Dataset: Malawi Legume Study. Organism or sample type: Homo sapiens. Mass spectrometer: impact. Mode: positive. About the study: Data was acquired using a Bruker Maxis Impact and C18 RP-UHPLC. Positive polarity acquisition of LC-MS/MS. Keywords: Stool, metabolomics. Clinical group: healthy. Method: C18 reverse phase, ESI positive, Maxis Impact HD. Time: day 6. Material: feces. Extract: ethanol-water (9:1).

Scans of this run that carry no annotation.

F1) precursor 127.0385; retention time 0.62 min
m/e = 127.0390 84.9614 102.9672 86.0966 108.0447 82.0690 81.0652 81.0309 85.0737 120.9836
Abund = 100 24 10 7 7 6 6 4 4 4

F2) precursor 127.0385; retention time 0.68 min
m/e = 127.0377 84.9582 109.0309 102.9708 83.0634 81.0335 86.9955 120.9781 82.0663 110.0348
Abund = 100 15 8 7 7 3 3 3 2 2

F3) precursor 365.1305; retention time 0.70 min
m/e = 365.1338 177.0100 208.0669 218.0887 346.2180 300.9633 183.0368 337.1645 140.0633 243.0963 311.1514 206.0308 257.0903 270.8838 300.1382 258.0854 298.2417 203.0577 212.0635 359.1480 206.1212 319.1900
Abund = 100 8 8 8 7 7 7 7 6 6 6 6 6 6 6 5 5 5 5 5 5 5

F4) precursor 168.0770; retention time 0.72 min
m/e = 84.9599 126.0684 168.0775 102.9717 125.9866 162.0099 164.9563 151.0117 149.0989 141.0920 97.9921 83.0612 156.0779 140.9543 144.0012 89.0592 163.0144 85.9645 121.9901 132.0515 153.0178 120.9777
Abund = 100 32 29 19 16 15 14 13 10 9 9 8 8 8 8 7 7 7 7 7 6 6

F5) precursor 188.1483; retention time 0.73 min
m/e = 145.1322 128.1088 188.1460 86.0969 181.9500 119.9752 129.0617 142.9655 145.0981 162.0827 128.9315 173.0812 151.0426 169.0654 146.1378 146.0609 128.0695 163.9380 114.0991 145.0723 169.1390 126.9732
Abund = 100 87 53 47 44 19 17 17 17 14 12 12 11 11 10 9 9 9 9 9 9 8

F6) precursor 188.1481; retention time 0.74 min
m/e = 128.1070 145.1351 86.0958 169.1369 188.1455 181.9507 123.0821 165.0597 164.9438 114.0934 165.0253 124.0739 131.0338 144.0857 178.0761 112.0790 139.9993 154.9581 145.9310 131.1170 145.1077 160.0502
Abund = 100 93 34 24 23 16 11 11 10 8 7 7 7 7 6 6 6 6 5 5 5 5

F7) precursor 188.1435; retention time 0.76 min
m/e = 128.1069 145.1341 86.0959 188.1426 129.1177 114.0908 159.0058 146.1339 131.1164 168.9878 128.0352 84.9605 128.9493 127.1234 181.9489 147.9856 162.0190 132.1223 146.9604 127.0407 163.9439 143.9975
Abund = 100 79 69 47 13 9 9 9 8 7 6 5 5 5 5 5 5 4 4 4 4 4

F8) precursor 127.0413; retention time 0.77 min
m/e = 127.0387 84.9597 120.9775 83.0619 102.9710 103.0000 124.0358 97.0263 109.0234 86.9896 99.0645 86.0970 80.0414 84.0444 103.9718
Abund = 100 27 6 5 5 4 3 3 3 3 2 2 2 2 2

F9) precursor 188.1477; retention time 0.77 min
m/e = 128.1066 145.1352 86.0957 129.1097 181.9529 146.1345 163.9689 182.9552 147.0698 169.1368 129.0512 173.0106 87.0928 105.0723 144.0675 179.9819 97.9931 181.9820 103.1220 140.0716 171.0672 180.0228
Abund = 100 96 41 22 20 17 12 10 9 8 8 8 7 7 7 7 6 6 6 6 6 6

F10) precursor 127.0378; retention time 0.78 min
m/e = 127.0391 84.9607 102.9704 99.0451 97.0123 108.0475 84.0572 86.0980
Abund = 100 19 10 6 5 5 4 2

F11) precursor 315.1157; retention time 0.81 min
m/e = 149.0595 105.0326 150.0624 290.0574 183.0081 186.0408 271.1059 151.0692 277.0228 135.9366 272.0290 295.0293 214.1277 186.0184 153.0519 292.0088 245.1062 295.1385 146.0308 204.0623 291.1174 293.0070
Abund = 100 17 14 8 4 3 3 3 2 2 2 2 2 2 2 2 2 2 2 2 2 2

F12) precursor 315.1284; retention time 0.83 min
m/e = 149.0600 150.0631 105.0337 293.0234 172.0451 272.0445 170.0216 135.9401 163.0832 191.1069 84.0916 141.0715 127.0847 122.0242 275.0261 95.0482 153.0535 297.1541 145.8665 212.0760 282.0979 124.0245
Abund = 100 14 12 3 2 2 2 2 2 2 2 2 2 2 2 2 2 2 1 1 1 1
